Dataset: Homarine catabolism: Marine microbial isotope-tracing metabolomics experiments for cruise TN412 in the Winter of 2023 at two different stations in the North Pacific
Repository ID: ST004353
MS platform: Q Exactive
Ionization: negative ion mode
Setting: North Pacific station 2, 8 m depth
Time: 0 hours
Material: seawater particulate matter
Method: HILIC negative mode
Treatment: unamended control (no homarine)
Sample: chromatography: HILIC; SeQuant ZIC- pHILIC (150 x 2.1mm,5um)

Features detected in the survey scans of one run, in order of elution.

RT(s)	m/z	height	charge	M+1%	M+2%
604	152.995	7.0e4	-	-	-
604	132.920	4.3e4	-	-	-
608	136.891	2.0e5	-	-	-
608	167.836	5.4e4	-	-	-
609	98.966	3.1e5	-	-	-
609	119.946	8.1e4	-	-	-
609	291.067	5.2e4	-	-	-
609	137.891	4.1e4	-	-	-
610	170.833	2.7e5	-	-	-
610	172.830	1.9e5	-	-	-
610	168.836	1.8e5	-	-	-
610	289.070	1.6e5	-	-	-
611	197.807	1.7e5	-	-	-
611	135.894	7.5e4	-	-	-
611	174.828	6.7e4	-	-	-
611	169.833	6.3e4	-	-	-
611	158.046	4.3e4	-	-	-
611	180.066	4.0e4	-	-	-
612	61.001	3.1e5	-	-	-
612	76.958	9.1e4	-	-	-
612	169.051	4.2e4	-	-	-
613	217.030	5.1e4	-	-	-
613	209.934	4.4e4	-	-	-
614	208.934	4.1e5	-	-	-
614	210.931	2.4e5	-	-	-
614	182.929	1.6e5	-	-	-
614	184.927	8.0e4	-	-	-
615	187.097	1.2e5	-	-	-
615	215.033	1.1e5	-	-	-
615	130.956	6.3e4	-	-	-
615	386.716	5.1e4	-	-	-
615	132.899	4.9e4	-	-	-
616	159.905	1.9e5	-	-	-
616	61.017	1.6e5	-	-	-
617	328.757	6.5e4	-	-	-
617	134.864	5.9e4	-	-	-
617	332.917	5.8e4	-	-	-
617	250.922	4.4e4	-	-	-
617	162.842	4.2e4	-	-	-
617	212.948	1.3e5	-	-	-
617	132.867	8.4e4	-	-	-
617	212.960	6.1e4	-	-	-
618	199.805	4.4e5	-	-	-
618	96.921	2.8e5	-	-	-
618	132.029	1.2e5	-	-	-
618	208.845	7.5e4	-	-	-
619	121.051	3.7e5	-	-	-
619	122.035	2.9e5	-	-	-
619	61.001	1.8e5	-	-	-
619	330.919	1.3e5	1	33	-
619	214.945	6.1e4	-	-	-
619	174.839	5.9e4	-	-	-
619	384.719	4.6e4	-	-	-
620	66.009	2.8e5	-	-	-
620	61.017	2.1e5	-	-	-
620	108.019	1.9e5	-	-	-
620	110.925	1.4e5	-	-	-
620	76.987	1.3e5	-	-	-
620	137.035	1.2e5	-	-	-
620	312.909	1.0e5	-	-	-
620	104.024	9.0e4	-	-	-
620	326.760	8.8e4	-	-	-
620	96.008	8.3e4	-	-	-
620	191.057	5.4e4	-	-	-
620	132.019	4.6e4	-	-	-
620	164.082	4.2e4	-	-	-
621	136.877	2.1e5	-	-	-
621	138.874	1.9e5	-	-	-
621	150.886	1.7e5	-	-	-
621	266.804	1.4e5	-	-	-
621	286.912	8.8e4	-	-	-
621	288.909	4.6e4	-	-	-
621	95.975	4.4e4	-	-	-
621	502.633	4.3e4	-	-	-
622	129.892	4.5e5	-	-	-
622	210.842	1.0e5	-	-	-
622	314.906	4.4e4	-	-	-
623	270.798	1.4e5	-	-	-
623	169.098	7.6e4	-	-	-
624	268.801	2.5e5	-	-	-
624	74.961	2.5e5	-	-	-
624	140.872	7.2e4	-	-	-
624	170.996	6.6e4	-	-	-
624	232.925	6.6e4	-	-	-
624	212.839	5.9e4	-	-	-
625	131.889	4.6e5	-	-	-
626	272.795	5.5e4	-	-	-
627	154.880	9.0e4	-	-	-
627	258.921	5.8e4	-	-	-
627	324.763	4.8e4	-	-	-
628	246.057	2.3e5	-	-	-
628	143.045	1.1e5	-	-	-
628	262.784	5.0e4	-	-	-
629	152.883	1.9e5	-	-	-
629	61.002	8.3e4	-	-	-
629	96.921	4.2e5	-	-	-
630	105.018	6.3e4	-	-	-
631	172.028	7.1e4	-	-	-
631	139.050	4.9e4	-	-	-
631	84.027	4.9e4	-	-	-
631	155.011	4.9e4	-	-	-
631	269.115	4.2e4	-	-	-
631	195.044	4.1e4	-	-	-
632	129.892	4.0e5	-	-	-
632	127.050	7.8e4	-	-	-
635	114.919	5.1e4	-	-	-
635	198.954	4.7e4	-	-	-
637	76.969	2.1e5	-	-	-
639	118.040	2.9e5	-	-	-
639	187.062	9.9e4	-	-	-
639	179.057	6.2e4	-	-	-
639	167.057	4.7e4	-	-	-
639	243.100	4.3e4	-	-	-
639	79.029	4.2e4	-	-	-
643	61.017	1.8e5	-	-	-
644	186.043	4.6e4	-	-	-
646	248.053	1.1e5	-	-	-
647	196.065	7.6e4	-	-	-
648	253.093	8.9e4	-	-	-
650	61.001	1.1e5	-	-	-
651	162.838	1.2e5	-	-	-
651	160.841	1.1e5	-	-	-
651	197.807	7.4e4	-	-	-
652	167.012	6.9e4	-	-	-
653	76.987	1.0e5	-	-	-
655	217.048	1.5e5	-	-	-
655	219.045	4.5e4	-	-	-
656	110.925	2.9e5	-	-	-
658	167.020	1.1e5	-	-	-
658	213.089	4.5e4	-	-	-
661	162.838	4.0e5	-	-	-
661	160.841	3.9e5	-	-	-
661	87.008	1.0e5	-	-	-
661	338.966	4.9e4	-	-	-
664	112.984	1.3e5	-	-	-
665	286.912	4.9e4	-	-	-
666	112.998	9.5e4	-	-	-
667	203.056	8.8e4	-	-	-
669	129.892	2.8e5	-	-	-
669	110.925	2.6e5	-	-	-
670	87.971	2.3e5	-	-	-
670	74.939	2.2e5	-	-	-
670	193.979	1.5e5	-	-	-
670	329.483	6.4e4	-	-	-
670	63.991	5.5e4	-	-	-
670	123.948	4.9e4	-	-	-
671	142.972	2.2e5	-	-	-
671	184.007	2.0e5	-	-	-
671	195.976	1.9e5	-	-	-
671	89.969	1.5e5	-	-	-
671	80.024	8.9e4	-	-	-
671	61.017	8.7e4	-	-	-
671	144.969	8.0e4	-	-	-
671	125.945	5.6e4	-	-	-
672	140.975	2.2e5	-	-	-
672	197.973	9.9e4	-	-	-
672	303.980	4.6e4	-	-	-
672	301.983	4.2e4	-	-	-
672	110.925	3.7e5	-	-	-
672	112.922	3.1e5	-	-	-
672	150.886	2.7e5	-	-	-
672	152.883	2.3e5	-	-	-
672	126.903	1.9e5	-	-	-
672	128.900	1.2e5	-	-	-
672	179.057	5.6e4	-	-	-
672	108.919	4.5e4	-	-	-
673	250.049	4.3e4	-	-	-
674	286.107	2.1e5	1	14	41
674	117.018	1.1e5	-	-	-
675	236.114	1.7e5	-	-	-
675	111.926	5.8e4	-	-	-
676	148.863	1.7e5	-	-	-
676	118.050	9.2e4	-	-	-
676	114.919	6.5e4	-	-	-
676	94.004	5.1e4	-	-	-
676	202.828	4.2e4	-	-	-
677	134.883	3.7e5	1	10	9
677	90.970	3.0e5	-	-	-
677	108.936	9.7e4	-	-	-
677	270.798	9.3e4	-	-	-
677	266.804	6.9e4	-	-	-
677	286.912	5.9e4	-	-	-
677	94.956	5.9e4	-	-	-
677	262.784	4.5e4	-	-	-
678	107.043	3.2e5	1	8	-
678	208.934	2.1e5	-	-	-
678	159.905	2.1e5	-	-	-
678	88.003	1.9e5	-	-	-
678	93.008	1.7e5	-	-	-
678	268.801	1.7e5	-	-	-
678	140.046	1.1e5	-	-	-
678	210.931	7.5e4	-	-	-
678	120.019	6.1e4	-	-	-
678	215.033	5.3e4	-	-	-
678	61.027	4.6e4	-	-	-
679	170.833	4.7e5	-	-	-
679	121.051	4.0e5	-	-	-
679	168.836	2.7e5	-	-	-
679	172.830	2.6e5	-	-	-
679	74.961	1.9e5	-	-	-
679	92.959	1.4e5	-	-	-
679	160.051	1.4e5	-	-	-
679	182.930	1.3e5	-	-	-
679	84.019	1.0e5	-	-	-
679	152.046	8.5e4	-	-	-
679	137.035	8.0e4	-	-	-
679	185.083	7.8e4	-	-	-
679	160.062	7.7e4	-	-	-
679	213.089	6.8e4	-	-	-
679	107.037	6.5e4	-	-	-
679	72.992	6.2e4	-	-	-
679	203.093	6.0e4	-	-	-
679	151.062	5.9e4	-	-	-
679	312.130	5.3e4	-	-	-
679	110.024	5.2e4	-	-	-
679	135.894	5.0e4	-	-	-
679	169.833	4.8e4	-	-	-
679	115.029	4.5e4	-	-	-
679	149.054	4.2e4	-	-	-
679	146.054	4.1e4	-	-	-
680	80.964	3.0e5	-	-	-
680	80.916	2.2e5	-	-	-
680	174.828	1.2e5	-	-	-
680	119.946	9.3e4	-	-	-
680	197.808	8.7e4	-	-	-
680	195.810	7.4e4	-	-	-
680	199.805	4.9e4	-	-	-
681	143.035	4.5e4	-	-	-
683	198.924	6.0e4	-	-	-
684	121.051	4.3e5	-	-	-
684	105.045	4.0e5	-	-	-
684	90.009	2.7e5	-	-	-
684	159.067	2.4e5	-	-	-
684	123.055	2.1e5	-	-	-
684	121.040	1.6e5	-	-	-
684	108.019	1.5e5	-	-	-
684	116.024	1.3e5	-	-	-
684	172.062	1.3e5	-	-	-
684	125.035	1.2e5	-	-	-
684	89.013	1.2e5	-	-	-
684	146.035	1.0e5	-	-	-
684	190.073	1.0e5	-	-	-
684	108.056	8.9e4	-	-	-
684	216.089	8.5e4	-	-	-
684	166.061	7.9e4	-	-	-
684	200.094	7.3e4	-	-	-
684	142.040	7.1e4	-	-	-
684	92.032	6.6e4	-	-	-
684	156.056	6.1e4	-	-	-
684	191.093	5.8e4	-	-	-
684	188.093	4.6e4	-	-	-
684	200.057	4.3e4	-	-	-
684	230.105	4.3e4	-	-	-
684	199.062	4.1e4	-	-	-
685	176.082	5.0e4	-	-	-
685	147.030	5.0e4	-	-	-
685	112.039	4.1e4	-	-	-
686	85.028	1.8e5	-	-	-
686	280.906	5.1e4	-	-	-
687	143.107	1.2e5	-	-	-
687	115.039	1.0e5	-	-	-
687	214.933	4.4e4	-	-	-
689	101.060	1.4e5	-	-	-
689	98.035	5.6e4	-	-	-
689	61.036	5.3e4	-	-	-
690	76.987	1.3e5	-	-	-
690	94.040	4.1e4	-	-	-
690	93.045	4.0e4	-	-	-
691	166.054	3.7e5	-	-	-
691	61.002	1.7e5	-	-	-
691	243.099	1.1e5	-	-	-
691	154.061	7.1e4	-	-	-
691	334.897	6.2e4	-	-	-
692	169.051	4.7e4	-	-	-
693	94.924	4.6e5	-	-	-
693	74.961	3.7e5	-	-	-
693	228.932	3.3e5	-	-	-
693	166.957	3.0e5	-	-	-
693	180.926	2.6e5	-	-	-
693	80.011	2.3e5	-	-	-
693	76.958	1.5e5	-	-	-
693	294.904	1.4e5	-	-	-
693	144.975	7.9e4	-	-	-
694	80.964	4.2e5	-	-	-
694	87.044	1.7e5	-	-	-
694	79.956	1.2e5	-	-	-
695	88.039	1.7e5	-	-	-
695	133.059	7.6e4	-	-	-
695	61.010	4.2e4	-	-	-
695	117.020	4.1e4	-	-	-
697	256.096	1.2e5	-	-	-
697	249.970	6.7e4	-	-	-
697	192.988	6.3e4	-	-	-
697	130.027	4.9e4	-	-	-
697	212.132	4.2e4	-	-	-
698	171.006	4.3e5	-	-	-
698	197.021	9.5e4	-	-	-
698	78.958	6.5e4	-	-	-
699	165.040	1.1e5	-	-	-
699	318.096	2.8e5	-	-	-
699	61.027	6.7e4	-	-	-
700	210.932	1.4e5	-	-	-
700	283.264	9.8e4	-	-	-
700	152.995	7.1e4	-	-	-
700	237.124	7.0e4	-	-	-
700	150.937	5.5e4	-	-	-
700	194.939	5.0e4	-	-	-
700	107.037	4.4e4	-	-	-
701	96.976	3.3e5	-	-	-
701	208.934	3.1e5	-	-	-
701	77.968	1.1e5	-	-	-
702	173.957	2.1e5	-	-	-
702	286.912	9.1e4	-	-	-
702	78.966	8.8e4	-	-	-
702	155.946	7.7e4	-	-	-
702	61.004	6.1e4	-	-	-
702	212.018	4.4e4	-	-	-
703	71.013	3.2e5	-	-	-
703	232.924	2.1e5	-	-	-
703	174.954	1.4e5	-	-	-
703	134.960	1.0e5	-	-	-
703	96.984	8.5e4	-	-	-
703	101.023	7.5e4	-	-	-
703	288.909	4.8e4	-	-	-
704	116.927	2.1e5	-	-	-
704	194.905	1.1e5	-	-	-
704	178.036	7.0e4	-	-	-
704	170.996	5.4e4	-	-	-
704	321.050	4.9e4	-	-	-
704	233.924	4.4e4	-	-	-
705	95.975	9.4e4	-	-	-
705	211.912	5.8e4	-	-	-
706	147.030	5.6e4	-	-	-
707	164.065	5.1e4	-	-	-
707	116.006	5.1e4	-	-	-
707	212.236	4.8e4	-	-	-
708	167.057	4.7e4	-	-	-
708	159.030	4.4e4	-	-	-
708	61.004	4.1e4	-	-	-
709	92.927	5.5e4	-	-	-
709	95.060	5.4e4	-	-	-
710	138.031	6.0e4	-	-	-
711	146.035	1.2e5	-	-	-
712	200.057	4.4e4	-	-	-
712	116.034	4.1e4	-	-	-
713	222.915	1.4e5	-	-	-
713	211.037	1.1e5	-	-	-
713	312.902	9.7e4	-	-	-
713	280.104	8.8e4	-	-	-
714	195.051	6.5e4	-	-	-
714	214.933	4.4e4	-	-	-
714	93.045	4.2e4	-	-	-
714	142.962	4.1e4	-	-	-
714	145.061	3.6e5	-	-	-
715	188.094	5.1e4	-	-	-
716	122.035	3.2e5	-	-	-
716	127.050	8.7e4	-	-	-
716	165.077	7.7e4	-	-	-
716	61.027	5.5e4	-	-	-
716	176.057	4.7e4	-	-	-
716	211.074	4.7e4	-	-	-
718	61.002	1.9e5	-	-	-
718	61.036	5.8e4	-	-	-
718	76.990	1.2e5	-	-	-
718	331.115	7.2e4	-	-	-
721	61.017	2.0e5	-	-	-
722	131.045	1.7e5	-	-	-
722	76.990	1.6e5	-	-	-
722	247.912	4.6e4	-	-	-
724	122.966	3.4e5	-	-	-
724	74.961	6.9e4	-	-	-
724	334.897	5.7e4	-	-	-
725	122.035	3.6e5	-	-	-
725	84.044	5.7e4	-	-	-
725	132.019	4.7e4	-	-	-
726	346.877	4.7e4	-	-	-
726	418.866	4.0e4	-	-	-
727	76.987	1.5e5	-	-	-
727	129.030	4.7e4	-	-	-
727	165.041	4.3e4	-	-	-
727	72.992	4.3e4	-	-	-
727	99.055	4.1e4	-	-	-
728	61.001	2.2e5	-	-	-
728	107.037	5.8e4	-	-	-
729	61.017	4.4e5	-	-	-
729	117.020	7.5e4	-	-	-
729	241.084	5.0e4	-	-	-
729	200.057	4.7e4	-	-	-
730	211.912	4.3e4	-	-	-
730	412.849	4.1e4	-	-	-
731	246.930	1.7e5	1	16	-
731	61.027	6.2e4	-	-	-
731	304.920	4.2e4	-	-	-
731	198.956	4.2e4	-	-	-
732	328.879	6.0e4	-	-	-
732	182.955	4.3e4	-	-	-
733	121.028	4.6e5	-	-	-
733	341.109	2.2e5	-	-	-
735	238.949	8.1e4	-	-	-
735	61.036	7.0e4	-	-	-
